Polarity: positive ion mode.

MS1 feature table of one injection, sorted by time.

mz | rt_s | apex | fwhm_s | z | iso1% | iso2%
128.955 | 492 | 4.8e1 | 10 | - | - | -
110.021 | 492 | 2.9e1 | 3 | - | - | -
139.984 | 492 | 2.2e1 | 6 | - | - | -
149.024 | 492 | 9.7e0 | 5 | - | - | -
201.010 | 493 | 2.6e1 | 10 | - | - | -
241.889 | 496 | 1.9e1 | 6 | - | - | -
111.523 | 496 | 1.6e1 | 4 | - | - | -
185.987 | 497 | 1.8e1 | 4 | - | - | -
186.961 | 498 | 4.0e1 | 4 | - | - | -
128.953 | 499 | 4.5e1 | 13 | - | - | -
114.975 | 499 | 1.0e1 | 6 | - | - | -
228.200 | 500 | 4.1e1 | 10 | - | - | -
110.021 | 500 | 2.0e1 | 7 | - | - | -
169.985 | 500 | 1.5e1 | 7 | - | - | -
145.940 | 500 | 1.4e1 | 5 | - | - | -
176.977 | 501 | 9.1e0 | 4 | - | - | -
128.957 | 501 | 3.6e1 | 4 | - | - | -
111.520 | 502 | 1.3e1 | 9 | - | - | -
112.519 | 502 | 1.1e1 | 5 | - | - | -
139.990 | 503 | 2.0e1 | 11 | - | - | -
114.970 | 503 | 1.1e1 | 11 | - | - | -
241.892 | 504 | 2.1e1 | 5 | - | - | -
117.939 | 504 | 1.1e1 | 3 | - | - | -
182.987 | 504 | 2.3e1 | 4 | - | - | -
145.933 | 504 | 1.3e1 | 12 | - | - | -
159.971 | 507 | 2.0e1 | 4 | - | - | -
139.964 | 507 | 1.2e1 | 12 | - | - | -
158.003 | 508 | 1.9e1 | 10 | - | - | -
113.018 | 508 | 1.2e1 | 6 | - | - | -
128.956 | 509 | 4.4e1 | 9 | - | - | -
143.960 | 510 | 1.6e1 | 4 | - | - | -
497.299 | 510 | 1.0e1 | 4 | - | - | -
115.965 | 510 | 2.1e1 | 5 | - | - | -
100.510 | 511 | 2.5e1 | 11 | - | - | -
143.964 | 511 | 1.5e1 | 5 | - | - | -
114.977 | 511 | 1.4e1 | 5 | - | - | -
111.521 | 512 | 1.8e1 | 8 | - | - | -
130.969 | 513 | 4.5e1 | 25 | - | - | -
186.961 | 513 | 4.3e1 | 10 | - | - | -
169.975 | 513 | 1.8e1 | 4 | - | - | -
159.968 | 513 | 1.7e1 | 6 | - | - | -
155.005 | 515 | 3.4e1 | 6 | - | - | -
111.985 | 515 | 2.2e1 | 6 | - | - | -
128.953 | 515 | 5.2e1 | 8 | - | - | -
265.108 | 515 | 2.7e1 | 5 | - | - | -
100.508 | 515 | 2.5e1 | 5 | - | - | -
113.067 | 516 | 1.2e1 | 3 | - | - | -
159.971 | 517 | 1.4e1 | 7 | - | - | -
258.899 | 518 | 1.1e1 | 4 | - | - | -
112.961 | 519 | 1.6e1 | 4 | - | - | -
130.008 | 519 | 1.2e1 | 6 | - | - | -
236.941 | 519 | 1.0e1 | 8 | - | - | -
130.970 | 519 | 4.7e1 | 12 | - | - | -
158.007 | 519 | 2.2e1 | 7 | - | - | -
112.521 | 519 | 1.1e1 | 9 | - | - | -
102.093 | 520 | 1.6e1 | 19 | - | - | -
186.961 | 520 | 4.3e1 | 5 | - | - | -
182.985 | 521 | 2.4e1 | 8 | - | - | -
186.964 | 521 | 3.9e1 | 10 | - | - | -
159.973 | 521 | 1.4e1 | 9 | - | - | -
100.510 | 522 | 2.5e1 | 42 | - | - | -
102.094 | 522 | 1.9e1 | 11 | - | - | -
184.993 | 522 | 1.8e1 | 4 | - | - | -
140.996 | 523 | 1.2e1 | 4 | - | - | -
155.003 | 525 | 3.1e1 | 5 | - | - | -
117.962 | 525 | 1.0e1 | 6 | - | - | -
115.966 | 526 | 1.9e1 | 4 | - | - | -
158.003 | 526 | 1.2e1 | 6 | - | - | -
169.984 | 527 | 2.1e1 | 6 | - | - | -
143.963 | 528 | 1.5e1 | 7 | - | - | -
128.953 | 529 | 5.3e1 | 11 | - | - | -
186.962 | 530 | 3.7e1 | 7 | - | - | -
201.011 | 531 | 2.2e1 | 6 | - | - | -
334.242 | 532 | 1.0e1 | 4 | - | - | -
241.889 | 532 | 2.2e1 | 13 | - | - | -
115.966 | 533 | 2.3e1 | 11 | - | - | -
275.200 | 533 | 1.6e1 | 4 | - | - | -
185.991 | 534 | 1.6e1 | 7 | - | - | -
102.090 | 534 | 1.6e1 | 3 | - | - | -
186.963 | 535 | 3.4e1 | 4 | - | - | -
130.968 | 535 | 5.5e1 | 17 | - | - | -
169.979 | 536 | 1.3e1 | 7 | - | - | -
111.986 | 536 | 2.2e1 | 13 | - | - | -
140.998 | 536 | 1.2e1 | 5 | - | - | -
158.006 | 538 | 2.0e1 | 13 | - | - | -
112.958 | 538 | 1.2e1 | 4 | - | - | -
130.011 | 538 | 1.0e1 | 3 | - | - | -
143.963 | 538 | 2.0e1 | 20 | - | - | -
139.991 | 539 | 2.8e1 | 5 | - | - | -
186.963 | 540 | 3.2e1 | 6 | - | - | -
111.986 | 540 | 1.7e1 | 2 | - | - | -
114.970 | 540 | 1.2e1 | 8 | - | - | -
110.020 | 540 | 3.0e1 | 5 | - | - | -
110.017 | 541 | 2.8e1 | 10 | - | - | -
790.386 | 541 | 4.8e1 | 9 | - | - | -
487.112 | 541 | 1.7e1 | 3 | - | - | -
111.522 | 541 | 1.4e1 | 21 | - | - | -
112.517 | 541 | 1.2e1 | 6 | - | - | -
405.219 | 542 | 3.8e1 | 4 | - | - | -
115.968 | 542 | 1.6e1 | 3 | - | - | -
369.180 | 542 | 2.6e1 | 10 | - | - | -
489.101 | 542 | 2.1e1 | 4 | - | - | -
425.149 | 542 | 2.0e1 | 3 | - | - | -
142.967 | 542 | 1.4e1 | 8 | - | - | -
147.064 | 542 | 1.1e1 | 2 | - | - | -
128.955 | 543 | 4.5e1 | 12 | - | - | -
201.009 | 543 | 3.1e1 | 10 | - | - | -
792.386 | 543 | 1.0e1 | 5 | - | - | -
185.987 | 543 | 1.4e1 | 4 | - | - | -
796.333 | 543 | 1.1e1 | 3 | - | - | -
267.129 | 544 | 5.6e1 | 7 | - | - | -
182.982 | 544 | 2.5e1 | 7 | - | - | -
158.011 | 545 | 1.4e1 | 4 | - | - | -
142.958 | 545 | 9.7e0 | 5 | - | - | -
487.107 | 546 | 2.4e1 | 3 | - | - | -
139.987 | 547 | 2.1e1 | 3 | - | - | -
241.893 | 547 | 1.6e1 | 6 | - | - | -
158.006 | 547 | 1.4e1 | 3 | - | - | -
433.248 | 548 | 5.7e1 | 11 | 1 | 29 | -
130.970 | 548 | 4.7e1 | 33 | - | - | -
169.978 | 548 | 2.0e1 | 8 | - | - | -
186.965 | 549 | 3.5e1 | 2 | - | - | -
405.211 | 549 | 2.5e1 | 5 | - | - | -
425.150 | 549 | 2.3e1 | 5 | - | - | -
111.986 | 549 | 1.9e1 | 6 | - | - | -
419.234 | 550 | 5.1e1 | 12 | - | - | -
288.295 | 550 | 1.9e1 | 7 | - | - | -
115.966 | 550 | 1.6e1 | 5 | - | - | -
489.240 | 550 | 1.4e1 | 6 | - | - | -
475.259 | 550 | 2.4e1 | 5 | - | - | -
112.959 | 550 | 1.5e1 | 4 | - | - | -
113.016 | 550 | 1.0e1 | 11 | - | - | -
370.182 | 550 | 9.1e0 | 4 | - | - | -
488.277 | 551 | 2.5e1 | 6 | - | - | -
247.018 | 551 | 1.3e1 | 2 | - | - | -
262.148 | 551 | 1.0e1 | 5 | - | - | -
111.522 | 552 | 1.4e1 | 7 | - | - | -
106.077 | 552 | 1.3e1 | 3 | - | - | -
127.039 | 552 | 9.4e0 | 7 | - | - | -
277.183 | 552 | 2.4e1 | 8 | - | - | -
130.011 | 552 | 1.0e1 | 10 | - | - | -
201.011 | 553 | 2.2e1 | 8 | - | - | -
410.163 | 553 | 2.0e1 | 5 | - | - | -
110.020 | 555 | 3.5e1 | 19 | - | - | -
112.018 | 555 | 5.0e1 | 67 | - | - | -
128.957 | 555 | 4.4e1 | 5 | - | - | -
186.963 | 557 | 3.5e1 | 4 | - | - | -
184.986 | 557 | 1.5e1 | 5 | - | - | -
115.969 | 558 | 1.9e1 | 13 | - | - | -
111.985 | 559 | 2.0e1 | 6 | - | - | -
102.094 | 560 | 1.9e1 | 4 | - | - | -
114.978 | 560 | 1.1e1 | 2 | - | - | -
155.000 | 561 | 3.0e1 | 3 | - | - | -
159.970 | 562 | 1.8e1 | 4 | - | - | -
169.982 | 562 | 1.7e1 | 6 | - | - | -
140.998 | 562 | 1.0e1 | 4 | - | - | -
128.954 | 563 | 4.4e1 | 23 | - | - | -
143.962 | 563 | 1.6e1 | 7 | - | - | -
186.964 | 564 | 4.6e1 | 10 | - | - | -
111.985 | 564 | 1.8e1 | 5 | - | - | -
201.016 | 565 | 2.7e1 | 3 | - | - | -
114.969 | 565 | 1.8e1 | 4 | - | - | -
115.965 | 565 | 1.6e1 | 3 | - | - | -
112.960 | 566 | 1.2e1 | 5 | - | - | -
243.890 | 566 | 1.5e1 | 4 | - | - | -
139.987 | 567 | 2.4e1 | 6 | - | - | -
100.014 | 567 | 9.8e0 | 9 | - | - | -
185.990 | 567 | 1.3e1 | 9 | - | - | -
113.016 | 567 | 1.1e1 | 3 | - | - | -
186.956 | 569 | 3.7e1 | 6 | - | - | -
201.014 | 569 | 2.4e1 | 10 | - | - | -
275.205 | 569 | 2.1e1 | 4 | - | - | -
304.290 | 569 | 1.1e1 | 3 | - | - | -
155.004 | 569 | 3.1e1 | 5 | - | - | -
186.961 | 570 | 4.0e1 | 5 | - | - | -
111.520 | 570 | 1.6e1 | 11 | - | - | -
142.961 | 570 | 1.0e1 | 3 | - | - | -
112.963 | 571 | 1.3e1 | 6 | - | - | -
130.012 | 571 | 9.3e0 | 4 | - | - | -
303.893 | 571 | 9.1e0 | 5 | - | - | -
110.020 | 573 | 3.5e1 | 96 | - | - | -
143.962 | 573 | 1.8e1 | 10 | - | - | -
165.988 | 573 | 1.0e1 | 5 | - | - | -
143.967 | 575 | 1.8e1 | 5 | - | - | -
184.993 | 576 | 1.3e1 | 5 | - | - | -
158.008 | 576 | 1.7e1 | 7 | - | - | -
155.001 | 577 | 2.8e1 | 5 | - | - | -
112.518 | 577 | 1.1e1 | 8 | - | - | -
185.986 | 578 | 1.2e1 | 7 | - | - | -
117.964 | 579 | 1.0e1 | 7 | - | - | -
275.208 | 579 | 1.9e1 | 4 | - | - | -
112.521 | 579 | 1.4e1 | 5 | - | - | -
114.969 | 580 | 1.0e1 | 7 | - | - | -
111.987 | 580 | 1.9e1 | 5 | - | - | -
140.994 | 580 | 1.4e1 | 4 | - | - | -
113.018 | 580 | 1.1e1 | 4 | - | - | -
142.966 | 581 | 1.5e1 | 8 | - | - | -
111.521 | 582 | 1.6e1 | 16 | - | - | -
275.204 | 583 | 1.6e1 | 4 | - | - | -
130.969 | 583 | 4.5e1 | 17 | - | - | -
128.955 | 584 | 3.7e1 | 41 | - | - | -
112.963 | 585 | 1.6e1 | 9 | - | - | -
145.931 | 587 | 9.3e0 | 5 | - | - | -
155.001 | 588 | 3.4e1 | 14 | - | - | -
258.892 | 588 | 1.2e1 | 7 | - | - | -
201.016 | 588 | 2.3e1 | 8 | - | - | -
142.965 | 588 | 1.2e1 | 2 | - | - | -
115.968 | 589 | 2.5e1 | 32 | - | - | -
113.014 | 589 | 1.1e1 | 5 | - | - | -
184.087 | 589 | 1.0e1 | 5 | - | - | -
158.008 | 590 | 1.5e1 | 5 | - | - | -
182.987 | 591 | 3.6e1 | 9 | - | - | -
241.887 | 591 | 1.8e1 | 6 | - | - | -
102.091 | 592 | 1.5e1 | 6 | - | - | -
113.019 | 593 | 1.7e1 | 9 | - | - | -
141.003 | 595 | 1.3e1 | 7 | - | - | -
139.988 | 596 | 2.7e1 | 3 | - | - | -
169.978 | 597 | 1.2e1 | 6 | - | - | -
159.974 | 598 | 1.1e1 | 5 | - | - | -
115.967 | 600 | 1.9e1 | 3 | - | - | -
241.890 | 600 | 2.7e1 | 4 | - | - | -
143.963 | 601 | 2.3e1 | 13 | - | - | -
115.970 | 601 | 2.5e1 | 4 | - | - | -
461.284 | 601 | 1.5e1 | 3 | - | - | -
447.261 | 601 | 1.5e1 | 3 | - | - | -
460.274 | 602 | 4.9e1 | 7 | - | - | -
130.970 | 602 | 3.6e1 | 21 | - | - | -
184.988 | 602 | 1.9e1 | 8 | - | - | -
102.093 | 602 | 1.6e1 | 7 | - | - | -
100.014 | 602 | 9.6e0 | 3 | - | - | -
159.970 | 602 | 1.2e1 | 6 | - | - | -
119.086 | 602 | 9.1e0 | 3 | - | - | -
318.311 | 603 | 2.8e1 | 6 | - | - | -
117.965 | 604 | 1.4e1 | 6 | - | - | -
141.000 | 604 | 1.2e1 | 5 | - | - | -
460.281 | 605 | 2.9e1 | 4 | - | - | -
113.017 | 605 | 1.2e1 | 4 | - | - | -
101.075 | 605 | 9.1e0 | 6 | - | - | -
201.010 | 606 | 2.0e1 | 5 | - | - | -
171.995 | 607 | 1.1e1 | 3 | - | - | -
338.241 | 607 | 1.0e1 | 4 | - | - | -
112.520 | 608 | 1.4e1 | 8 | - | - | -
115.968 | 608 | 2.7e1 | 10 | - | - | -
102.096 | 608 | 1.1e1 | 4 | - | - | -
186.964 | 609 | 4.2e1 | 5 | - | - | -
113.967 | 610 | 6.2e1 | 74 | - | - | -
415.216 | 610 | 4.1e1 | 6 | - | - | -
159.974 | 610 | 1.3e1 | 8 | - | - | -
241.892 | 610 | 2.2e1 | 7 | - | - | -
121.102 | 613 | 1.7e1 | 4 | - | - | -
140.996 | 613 | 1.1e1 | 5 | - | - | -
337.242 | 614 | 5.6e1 | 9 | - | - | -
135.119 | 614 | 3.9e1 | 12 | - | - | -
732.311 | 614 | 2.3e1 | 3 | - | - | -
341.268 | 614 | 1.9e1 | 5 | - | - | -
184.988 | 614 | 1.9e1 | 8 | - | - | -
285.130 | 614 | 1.1e1 | 4 | - | - | -
191.185 | 615 | 4.2e1 | 9 | - | - | -
332.292 | 615 | 1.8e1 | 5 | - | - | -
277.215 | 615 | 1.0e1 | 6 | - | - | -
209.195 | 615 | 1.0e1 | 6 | - | - | -
360.313 | 615 | 5.3e1 | 5 | 1 | 34 | -
701.360 | 615 | 3.9e1 | 7 | - | - | -
130.009 | 615 | 1.0e1 | 8 | - | - | -
367.657 | 616 | 6.1e1 | 5 | - | - | -
404.349 | 616 | 5.3e1 | 5 | - | - | -
704.845 | 616 | 3.2e1 | 4 | - | - | -
297.249 | 616 | 2.8e1 | 8 | - | - | -
568.243 | 616 | 2.4e1 | 6 | - | - | -
295.232 | 616 | 1.3e1 | 4 | - | - | -
1370.777 | 616 | 1.1e1 | 4 | - | - | -
515.322 | 616 | 4.4e1 | 7 | 1 | 49 | -
201.014 | 616 | 1.8e1 | 4 | - | - | -
369.151 | 616 | 1.7e1 | 3 | - | - | -
113.018 | 616 | 1.3e1 | 15 | - | - | -
734.309 | 616 | 1.3e1 | 4 | - | - | -
735.272 | 616 | 1.3e1 | 5 | - | - | -
145.951 | 616 | 1.0e1 | 4 | - | - | -
706.333 | 617 | 5.3e1 | 4 | 2 | 47 | -
569.244 | 617 | 2.9e1 | 5 | - | - | -
678.376 | 617 | 2.3e1 | 7 | - | - | -
151.097 | 617 | 1.7e1 | 8 | - | - | -
731.793 | 617 | 1.1e1 | 4 | - | - | -
706.348 | 617 | 3.9e1 | 4 | 1 | 62 | -
571.244 | 617 | 2.6e1 | 6 | - | - | -
182.987 | 617 | 2.4e1 | 5 | - | - | -
779.297 | 618 | 2.4e1 | 4 | - | - | -
279.240 | 618 | 1.2e1 | 4 | - | - | -
1042.542 | 618 | 1.2e1 | 5 | - | - | -
772.307 | 618 | 1.1e1 | 3 | - | - | -
575.268 | 618 | 1.5e1 | 6 | - | - | -
708.433 | 618 | 1.4e1 | 4 | - | - | -
391.331 | 619 | 2.6e1 | 8 | - | - | -
184.993 | 619 | 1.6e1 | 5 | - | - | -
102.095 | 619 | 1.4e1 | 17 | - | - | -
381.267 | 619 | 5.2e1 | 4 | - | - | -
128.954 | 619 | 3.5e1 | 9 | - | - | -
368.649 | 619 | 1.7e1 | 4 | - | - | -
139.993 | 620 | 2.6e1 | 4 | - | - | -
376.317 | 621 | 3.3e1 | 6 | - | - | -
346.305 | 622 | 3.6e1 | 5 | - | - | -
111.988 | 622 | 1.8e1 | 7 | - | - | -
376.305 | 623 | 2.6e1 | 4 | - | - | -
135.120 | 623 | 2.6e1 | 4 | - | - | -
112.516 | 623 | 1.4e1 | 6 | - | - | -
185.986 | 623 | 1.4e1 | 5 | - | - | -
1152.634 | 623 | 9.6e0 | 4 | - | - | -
241.894 | 624 | 2.0e1 | 11 | - | - | -
434.357 | 624 | 1.4e1 | 4 | - | - | -
368.645 | 624 | 1.6e1 | 5 | - | - | -
117.960 | 624 | 1.0e1 | 4 | - | - | -
115.970 | 625 | 2.1e1 | 6 | - | - | -
366.648 | 625 | 2.0e1 | 5 | - | - | -
143.964 | 626 | 2.2e1 | 5 | - | - | -
733.311 | 626 | 1.1e1 | 5 | - | - | -
492.279 | 626 | 5.4e1 | 5 | - | - | -
155.000 | 626 | 2.5e1 | 3 | - | - | -
452.242 | 627 | 2.8e1 | 5 | - | - | -
412.215 | 627 | 1.6e1 | 5 | - | - | -
453.244 | 627 | 1.5e1 | 5 | - | - | -
112.521 | 627 | 9.1e0 | 3 | - | - | -
391.328 | 628 | 1.4e1 | 3 | - | - | -
572.254 | 628 | 1.2e1 | 3 | - | - | -
145.934 | 628 | 9.3e0 | 4 | - | - | -
128.957 | 628 | 4.1e1 | 9 | - | - | -
286.626 | 628 | 1.5e1 | 4 | - | - | -
241.889 | 629 | 1.8e1 | 2 | - | - | -
415.215 | 629 | 1.2e1 | 4 | - | - | -
169.976 | 629 | 1.0e1 | 3 | - | - | -
101.074 | 630 | 1.2e1 | 4 | - | - | -
159.970 | 630 | 1.0e1 | 8 | - | - | -
100.510 | 630 | 3.4e1 | 75 | - | - | -
112.964 | 631 | 1.5e1 | 7 | - | - | -
158.005 | 632 | 1.2e1 | 8 | - | - | -
625.816 | 632 | 1.0e1 | 4 | - | - | -
145.958 | 632 | 9.9e0 | 7 | - | - | -
293.219 | 633 | 3.8e1 | 6 | - | - | -
706.334 | 633 | 2.6e1 | 5 | - | - | -
704.327 | 633 | 4.3e1 | 3 | 2 | 49 | -
515.329 | 633 | 4.2e1 | 5 | - | - | -
262.233 | 633 | 3.0e1 | 3 | - | - | -
366.640 | 633 | 1.4e1 | 4 | - | - | -
659.368 | 634 | 3.4e1 | 4 | - | - | -
701.345 | 634 | 3.0e1 | 4 | - | - | -
366.150 | 634 | 2.9e1 | 7 | - | - | -
367.647 | 634 | 2.7e1 | 6 | - | - | -
309.214 | 634 | 1.5e1 | 5 | - | - | -
678.361 | 634 | 1.4e1 | 3 | - | - | -
668.347 | 634 | 1.0e1 | 3 | - | - | -
143.965 | 635 | 2.2e1 | 4 | - | - | -
111.522 | 635 | 1.8e1 | 15 | - | - | -
468.317 | 636 | 3.0e1 | 6 | - | - | -
648.200 | 636 | 1.1e1 | 4 | - | - | -
453.244 | 636 | 1.0e1 | 5 | - | - | -
139.991 | 636 | 2.7e1 | 7 | - | - | -
521.276 | 636 | 2.2e1 | 4 | - | - | -
113.015 | 636 | 1.3e1 | 12 | - | - | -
113.965 | 637 | 4.8e1 | 4 | - | - | -
128.952 | 637 | 3.2e1 | 7 | - | - | -
336.275 | 637 | 3.0e1 | 5 | - | - | -
497.325 | 637 | 2.0e1 | 6 | - | - | -
478.301 | 638 | 1.9e1 | 4 | - | - | -
102.092 | 638 | 1.6e1 | 9 | - | - | -
275.207 | 639 | 2.1e1 | 11 | - | - | -
143.961 | 640 | 2.8e1 | 9 | - | - | -
695.406 | 640 | 3.0e1 | 4 | - | - | -
733.291 | 641 | 1.4e1 | 7 | - | - | -
201.015 | 642 | 1.8e1 | 4 | - | - | -
142.971 | 642 | 1.1e1 | 6 | - | - | -
468.328 | 644 | 1.2e1 | 3 | - | - | -
648.202 | 644 | 9.1e0 | 5 | - | - | -
111.521 | 644 | 1.9e1 | 13 | - | - | -
336.265 | 644 | 1.7e1 | 4 | - | - | -
130.972 | 645 | 2.7e1 | 7 | - | - | -
154.997 | 646 | 2.9e1 | 7 | - | - | -
128.953 | 646 | 2.8e1 | 7 | - | - | -
158.005 | 646 | 2.1e1 | 7 | - | - | -
113.020 | 646 | 1.3e1 | 5 | - | - | -
111.983 | 647 | 1.9e1 | 10 | - | - | -
114.971 | 647 | 1.0e1 | 7 | - | - | -
139.991 | 648 | 3.5e1 | 10 | - | - | -
113.016 | 648 | 1.5e1 | 4 | - | - | -
169.981 | 648 | 1.3e1 | 6 | - | - | -
243.897 | 648 | 1.2e1 | 3 | - | - | -
185.993 | 648 | 1.0e1 | 7 | - | - | -
130.969 | 649 | 2.7e1 | 10 | - | - | -
115.967 | 649 | 2.1e1 | 12 | - | - | -
102.094 | 649 | 1.5e1 | 6 | - | - | -
141.000 | 649 | 1.3e1 | 4 | - | - | -
142.995 | 650 | 1.2e1 | 5 | - | - | -
171.998 | 650 | 9.1e0 | 4 | - | - | -
155.002 | 652 | 2.6e1 | 6 | - | - | -
201.012 | 652 | 2.0e1 | 10 | - | - | -
521.277 | 652 | 9.1e0 | 6 | - | - | -
101.075 | 653 | 9.1e0 | 5 | - | - | -
111.520 | 653 | 2.9e1 | 14 | - | - | -
158.012 | 653 | 1.7e1 | 4 | - | - | -
139.990 | 654 | 3.3e1 | 14 | - | - | -
112.518 | 655 | 1.4e1 | 10 | - | - | -
100.013 | 655 | 1.1e1 | 3 | - | - | -
